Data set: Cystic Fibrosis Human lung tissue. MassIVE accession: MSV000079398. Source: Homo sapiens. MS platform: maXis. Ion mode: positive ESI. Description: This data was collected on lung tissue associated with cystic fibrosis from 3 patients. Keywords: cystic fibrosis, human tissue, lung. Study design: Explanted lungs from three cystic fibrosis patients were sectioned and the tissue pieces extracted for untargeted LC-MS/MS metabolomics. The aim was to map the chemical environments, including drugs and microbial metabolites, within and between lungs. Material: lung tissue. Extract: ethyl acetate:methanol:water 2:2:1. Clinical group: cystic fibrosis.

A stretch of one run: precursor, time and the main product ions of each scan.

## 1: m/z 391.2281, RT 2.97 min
129.102 : 75
130.084 : 54
130.107 : 20
141.103 : 61
147.113 : 33
157.096 : 41
185.165 : 100
186.126 : 33
213.161 : 46
216.098 : 35
226.119 : 25
238.119 : 22
354.176 : 23
391.227 : 48

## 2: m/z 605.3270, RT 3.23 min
110.071 : 12
129.101 : 6
166.061 : 17
199.103 : 8
209.139 : 10
220.110 : 14
237.137 : 20
240.134 : 9
258.145 : 6
290.159 : 6
350.221 : 14
484.238 : 9
533.287 : 6
605.328 : 100

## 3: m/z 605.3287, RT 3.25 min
110.072 : 6
129.102 : 9
131.081 : 4
159.075 : 4
166.060 : 15
199.108 : 4
220.108 : 19
227.102 : 6
237.135 : 22
251.153 : 9
350.221 : 8
352.196 : 4
546.778 : 4
605.328 : 100

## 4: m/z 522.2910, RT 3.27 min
129.103 : 14
185.095 : 11
185.163 : 44
186.166 : 12
213.160 : 31
300.191 : 26
372.702 : 12
373.202 : 14
412.225 : 13
416.209 : 17
416.718 : 19
513.286 : 21
513.774 : 17
522.292 : 100

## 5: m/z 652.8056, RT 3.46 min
129.103 : 31
147.111 : 12
209.088 : 9
213.087 : 11
215.141 : 7
226.118 : 14
244.130 : 12
258.142 : 7
344.134 : 8
389.229 : 12
415.161 : 13
544.211 : 11
650.281 : 8
652.805 : 100

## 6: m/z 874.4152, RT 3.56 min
187.072 : 7
213.087 : 36
284.124 : 21
286.141 : 12
304.151 : 8
314.131 : 7
326.101 : 8
355.163 : 7
355.197 : 8
383.197 : 7
401.206 : 32
402.213 : 12
456.210 : 10
874.413 : 100

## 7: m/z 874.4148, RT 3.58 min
171.077 : 8
185.094 : 8
189.122 : 9
213.087 : 31
284.123 : 27
285.128 : 6
286.139 : 9
355.163 : 13
361.138 : 7
383.194 : 7
401.204 : 52
402.208 : 13
456.184 : 6
874.415 : 100

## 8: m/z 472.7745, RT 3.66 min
133.086 : 12
177.112 : 9
221.139 : 3
265.165 : 4
459.282 : 100
460.291 : 3

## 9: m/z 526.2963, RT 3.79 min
129.103 : 17
187.111 : 18
523.333 : 17
526.289 : 100

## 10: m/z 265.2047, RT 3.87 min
100.075 : 2
112.110 : 2
198.155 : 13
205.164 : 2
206.171 : 6
207.162 : 7
214.169 : 2
235.175 : 12
244.180 : 52
245.181 : 4
256.199 : 3
265.204 : 100

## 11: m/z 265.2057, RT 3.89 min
126.091 : 2
159.117 : 2
161.134 : 2
198.156 : 14
205.164 : 2
206.172 : 6
207.162 : 6
214.168 : 3
215.176 : 2
235.175 : 14
244.181 : 55
245.185 : 3
256.198 : 4
265.205 : 100

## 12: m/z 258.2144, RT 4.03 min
98.095 : 9
100.112 : 11
161.132 : 4
167.086 : 4
249.205 : 7
258.214 : 100

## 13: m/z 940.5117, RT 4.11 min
201.119 : 9
217.132 : 11
230.148 : 14
233.166 : 11
248.160 : 8
261.158 : 9
330.181 : 19
331.196 : 16
359.194 : 10
428.256 : 8
446.261 : 48
447.261 : 11
593.330 : 15
940.514 : 100

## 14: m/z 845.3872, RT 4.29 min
120.083 : 9
166.088 : 11
217.083 : 13
237.124 : 8
245.076 : 21
267.135 : 21
328.113 : 23
346.127 : 26
491.178 : 17
509.192 : 17
816.390 : 16
843.387 : 11
843.633 : 17
845.388 : 100

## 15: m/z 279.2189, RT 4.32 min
100.109 : 11
249.207 : 31
249.709 : 12
279.219 : 100

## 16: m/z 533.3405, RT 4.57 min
124.080 : 19
133.086 : 69
155.099 : 13
177.111 : 40
221.138 : 30
243.152 : 13
516.311 : 32
516.818 : 28
524.828 : 100
525.327 : 50
525.827 : 19
526.335 : 16
527.310 : 21
533.340 : 61

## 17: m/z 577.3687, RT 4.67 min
102.067 : 12
124.081 : 12
133.086 : 64
146.092 : 7
177.112 : 34
221.138 : 10
265.167 : 10
560.336 : 17
560.834 : 9
561.341 : 7
568.854 : 100
569.356 : 55
569.856 : 20
577.367 : 96

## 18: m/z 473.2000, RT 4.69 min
360.258 : 5
434.296 : 6
473.202 : 100

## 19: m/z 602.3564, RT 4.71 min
102.067 : 9
133.086 : 31
177.112 : 19
265.164 : 9
582.358 : 8
590.867 : 61
591.367 : 50
591.868 : 24
592.369 : 11
593.348 : 8
599.382 : 100
599.881 : 56
600.385 : 48
602.359 : 11

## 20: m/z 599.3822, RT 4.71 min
102.067 : 7
124.081 : 11
133.085 : 42
146.093 : 8
155.098 : 8
177.113 : 29
221.139 : 7
295.691 : 6
582.354 : 10
590.867 : 67
591.369 : 50
591.871 : 15
592.373 : 7
599.381 : 100

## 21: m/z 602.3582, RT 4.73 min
102.067 : 11
133.087 : 62
177.111 : 31
221.139 : 13
243.150 : 11
582.351 : 10
583.358 : 10
590.865 : 73
591.368 : 65
591.870 : 32
592.373 : 14
599.381 : 100
599.882 : 82
600.383 : 45

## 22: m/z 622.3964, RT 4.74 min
102.067 : 16
124.081 : 22
131.070 : 7
133.087 : 83
146.094 : 8
155.099 : 13
177.112 : 32
221.138 : 14
265.165 : 5
604.368 : 8
612.882 : 100
613.380 : 47
613.881 : 21
622.397 : 48

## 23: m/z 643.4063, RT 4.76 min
102.067 : 7
124.080 : 6
133.086 : 42
134.088 : 4
177.113 : 13
221.139 : 7
295.691 : 3
333.063 : 11
626.380 : 3
634.894 : 43
635.395 : 31
635.895 : 8
636.401 : 5
643.408 : 100

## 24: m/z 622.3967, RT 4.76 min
102.068 : 10
124.081 : 10
133.086 : 33
155.100 : 17
177.112 : 32
221.139 : 11
604.363 : 10
604.875 : 8
612.881 : 100
613.382 : 56
613.882 : 28
614.379 : 11
615.356 : 7
622.397 : 53

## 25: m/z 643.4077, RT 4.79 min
102.066 : 10
124.080 : 11
133.086 : 32
134.089 : 4
155.098 : 4
177.112 : 13
221.138 : 7
333.063 : 3
626.381 : 4
634.892 : 33
635.397 : 28
635.896 : 7
636.399 : 4
643.406 : 100

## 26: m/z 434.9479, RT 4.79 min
102.066 : 13
124.079 : 27
133.085 : 100
134.088 : 13
146.093 : 21
155.098 : 38
177.112 : 75
178.114 : 14
199.124 : 36
221.136 : 62
243.152 : 30
265.164 : 45
353.214 : 14
424.264 : 13

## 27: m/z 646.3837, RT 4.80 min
102.067 : 8
124.080 : 12
133.086 : 28
134.087 : 5
177.112 : 14
221.138 : 8
634.894 : 36
635.395 : 28
635.893 : 15
636.393 : 6
643.407 : 100
643.907 : 59
644.410 : 50
646.383 : 7

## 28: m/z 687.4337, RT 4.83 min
102.066 : 4
124.080 : 4
133.086 : 20
134.090 : 2
146.094 : 2
155.099 : 4
177.112 : 10
221.140 : 3
670.413 : 2
678.919 : 18
679.421 : 13
679.920 : 6
680.420 : 3
687.435 : 100

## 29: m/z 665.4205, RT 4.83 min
102.067 : 7
124.081 : 4
131.070 : 3
133.086 : 32
146.096 : 3
155.099 : 8
175.098 : 4
177.113 : 12
221.138 : 4
309.191 : 2
656.906 : 29
657.407 : 17
657.910 : 5
665.420 : 100

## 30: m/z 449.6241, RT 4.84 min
102.068 : 20
133.085 : 70
146.094 : 15
155.098 : 52
177.112 : 100
199.126 : 55
221.138 : 59
243.152 : 57
265.166 : 46
270.840 : 17
309.192 : 24
438.274 : 26
438.947 : 16
441.277 : 17

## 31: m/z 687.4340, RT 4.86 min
102.068 : 6
124.080 : 7
131.069 : 4
133.086 : 30
146.094 : 3
155.099 : 4
175.097 : 3
177.112 : 14
199.122 : 3
221.138 : 5
678.919 : 16
679.419 : 12
679.920 : 6
687.433 : 100

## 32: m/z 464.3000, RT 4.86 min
102.067 : 23
124.081 : 19
133.087 : 98
155.099 : 52
177.112 : 100
199.124 : 47
221.138 : 90
243.151 : 58
252.165 : 17
265.165 : 36
270.841 : 15
309.189 : 20
452.949 : 44
453.281 : 43

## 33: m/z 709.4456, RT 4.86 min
102.067 : 5
124.081 : 5
131.070 : 2
133.086 : 27
134.089 : 2
146.093 : 4
155.099 : 5
175.095 : 2
177.112 : 14
221.138 : 3
700.931 : 18
701.435 : 13
701.938 : 4
709.447 : 100

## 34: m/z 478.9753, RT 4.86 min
102.067 : 25
124.080 : 17
133.086 : 81
155.098 : 34
177.112 : 100
199.126 : 32
221.139 : 74
243.150 : 34
265.164 : 33
295.691 : 13
300.191 : 14
309.192 : 13
467.958 : 37
473.298 : 18

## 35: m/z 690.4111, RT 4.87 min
102.067 : 6
124.083 : 5
133.086 : 31
134.090 : 5
155.098 : 8
177.112 : 19
221.136 : 5
678.919 : 17
679.421 : 18
679.916 : 13
680.423 : 6
687.431 : 100
687.934 : 78
688.436 : 36

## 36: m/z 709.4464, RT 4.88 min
102.068 : 5
111.071 : 2
124.081 : 3
133.086 : 22
146.092 : 6
155.097 : 4
175.095 : 2
177.112 : 17
199.127 : 3
221.139 : 4
700.929 : 18
701.437 : 10
701.931 : 6
709.447 : 100

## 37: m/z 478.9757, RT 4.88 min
102.067 : 26
124.081 : 20
133.086 : 100
155.098 : 32
177.112 : 76
199.125 : 53
221.138 : 83
243.150 : 41
265.165 : 35
309.191 : 17
314.867 : 14
467.958 : 41
468.291 : 14
473.300 : 25

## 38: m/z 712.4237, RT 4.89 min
102.066 : 6
124.081 : 15
133.085 : 44
146.095 : 6
155.098 : 11
177.113 : 29
221.141 : 8
243.155 : 5
700.935 : 17
701.428 : 13
709.444 : 75
709.948 : 100
710.447 : 37
712.423 : 11

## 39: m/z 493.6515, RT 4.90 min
102.067 : 40
124.080 : 22
133.086 : 90
155.099 : 32
177.113 : 100
199.125 : 47
221.138 : 79
243.152 : 40
265.165 : 38
309.190 : 19
482.300 : 56
482.969 : 24
487.975 : 40
488.309 : 36

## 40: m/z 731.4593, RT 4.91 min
102.067 : 5
117.092 : 3
124.081 : 6
131.072 : 2
133.086 : 20
146.093 : 2
155.099 : 6
168.106 : 2
177.112 : 17
221.139 : 4
722.946 : 12
723.448 : 7
723.947 : 3
731.461 : 100

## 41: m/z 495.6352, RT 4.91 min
102.067 : 27
124.080 : 25
133.086 : 100
155.099 : 38
177.112 : 92
199.125 : 38
221.139 : 89
243.151 : 47
265.164 : 44
295.693 : 14
482.299 : 33
482.966 : 17
487.976 : 37
488.307 : 39

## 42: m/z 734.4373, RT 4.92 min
124.082 : 6
133.086 : 35
134.089 : 10
146.093 : 6
155.097 : 9
177.111 : 20
221.135 : 7
722.942 : 19
723.445 : 13
723.949 : 10
731.459 : 100
731.962 : 96
732.461 : 54
734.434 : 15

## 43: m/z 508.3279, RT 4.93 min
102.067 : 45
124.080 : 34
133.087 : 100
155.098 : 24
177.113 : 82
199.125 : 30
221.139 : 64
243.152 : 28
265.167 : 29
496.976 : 44
497.310 : 37
502.651 : 54
502.986 : 40
503.318 : 22

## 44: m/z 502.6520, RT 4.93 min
102.067 : 17
124.079 : 26
133.086 : 70
134.089 : 11
155.100 : 24
177.112 : 100
199.125 : 44
221.139 : 61
243.149 : 41
265.166 : 53
287.180 : 12
309.189 : 14
353.219 : 19
497.313 : 11

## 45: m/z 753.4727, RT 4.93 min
102.066 : 6
113.058 : 3
124.081 : 7
133.086 : 34
155.098 : 8
175.095 : 4
177.113 : 17
199.126 : 5
221.137 : 5
309.190 : 3
744.955 : 12
745.460 : 9
745.960 : 4
753.474 : 100

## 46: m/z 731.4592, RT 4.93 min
102.066 : 4
124.080 : 7
131.071 : 5
133.086 : 27
146.094 : 6
155.097 : 9
175.097 : 4
177.113 : 18
178.111 : 4
199.127 : 6
722.947 : 17
723.448 : 10
723.951 : 7
731.460 : 100

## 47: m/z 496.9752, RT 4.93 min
102.068 : 22
124.080 : 15
133.086 : 100
146.093 : 16
155.098 : 30
168.108 : 16
177.113 : 75
199.125 : 32
221.138 : 55
243.154 : 19
252.164 : 15
254.142 : 16
265.166 : 34
488.310 : 16

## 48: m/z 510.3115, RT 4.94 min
102.068 : 28
124.080 : 19
133.086 : 100
155.098 : 29
177.112 : 86
199.125 : 48
221.139 : 76
243.152 : 37
265.166 : 27
496.974 : 44
497.310 : 54
502.651 : 45
502.986 : 73
503.316 : 27

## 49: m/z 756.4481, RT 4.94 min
102.068 : 8
124.081 : 8
133.086 : 61
155.100 : 8
177.112 : 23
221.140 : 16
265.166 : 7
744.954 : 12
745.456 : 15
745.959 : 10
753.472 : 100
753.975 : 96
754.474 : 53
756.451 : 12

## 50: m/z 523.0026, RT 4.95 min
102.068 : 45
124.080 : 31
133.087 : 100
177.113 : 84
199.125 : 26
221.139 : 49
243.151 : 31
265.166 : 26
511.984 : 40
512.318 : 27
517.326 : 81
517.660 : 54
517.994 : 27
523.000 : 23

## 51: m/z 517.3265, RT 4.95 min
102.066 : 20
124.080 : 16
133.086 : 100
155.099 : 32
175.097 : 17
177.112 : 76
199.123 : 50
221.139 : 65
243.151 : 43
265.165 : 32
309.188 : 22
353.215 : 19
511.651 : 16
512.318 : 18

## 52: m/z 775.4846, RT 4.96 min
102.066 : 6
117.091 : 4
124.080 : 4
133.086 : 37
134.089 : 5
155.099 : 4
175.095 : 6
177.111 : 21
199.126 : 6
221.137 : 12
265.164 : 4
766.979 : 10
767.461 : 11
775.486 : 100

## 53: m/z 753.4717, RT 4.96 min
102.066 : 7
124.081 : 11
133.086 : 44
134.087 : 7
146.094 : 5
168.105 : 4
177.112 : 21
219.118 : 3
221.140 : 4
265.168 : 4
744.954 : 9
745.456 : 12
745.972 : 7
753.473 : 100

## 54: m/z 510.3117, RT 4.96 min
102.067 : 28
124.080 : 32
133.086 : 100
155.097 : 24
177.112 : 95
199.124 : 50
221.139 : 71
243.151 : 49
265.165 : 29
270.838 : 22
496.973 : 41
497.308 : 47
502.985 : 38
503.313 : 25

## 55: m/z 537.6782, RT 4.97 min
102.067 : 43
133.086 : 97
143.082 : 43
177.112 : 65
221.138 : 49
243.151 : 31
265.164 : 24
526.326 : 67
526.661 : 47
526.993 : 23
532.002 : 100
532.336 : 79
532.670 : 46
537.677 : 32

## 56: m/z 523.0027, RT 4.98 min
102.067 : 44
124.081 : 24
133.086 : 89
177.113 : 100
199.125 : 36
221.138 : 72
243.152 : 41
265.164 : 30
511.652 : 54
511.984 : 43
517.327 : 81
517.661 : 86
517.993 : 34
523.000 : 22

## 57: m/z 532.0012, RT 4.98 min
102.067 : 8
124.079 : 8
133.086 : 19
143.082 : 100
155.099 : 11
160.042 : 20
177.112 : 19
199.125 : 10
221.138 : 17
243.151 : 8
265.165 : 12
359.138 : 8
518.169 : 19
526.657 : 6

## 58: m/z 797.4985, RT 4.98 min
102.066 : 5
124.079 : 5
133.086 : 37
134.087 : 7
146.093 : 4
155.098 : 15
177.112 : 30
221.138 : 8
398.078 : 5
788.984 : 16
789.488 : 7
789.987 : 6
790.485 : 5
797.497 : 100

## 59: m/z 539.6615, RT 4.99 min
102.067 : 35
133.086 : 100
177.112 : 60
221.138 : 39
243.151 : 30
265.165 : 28
398.078 : 24
526.326 : 50
526.660 : 44
532.002 : 79
532.336 : 95
532.669 : 36
537.678 : 27
538.011 : 26

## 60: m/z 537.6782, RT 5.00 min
102.067 : 15
124.081 : 11
133.086 : 43
143.082 : 100
160.043 : 11
177.112 : 23
221.137 : 17
398.078 : 11
518.171 : 14
526.327 : 19
526.661 : 14
532.002 : 35
532.335 : 24
532.671 : 17
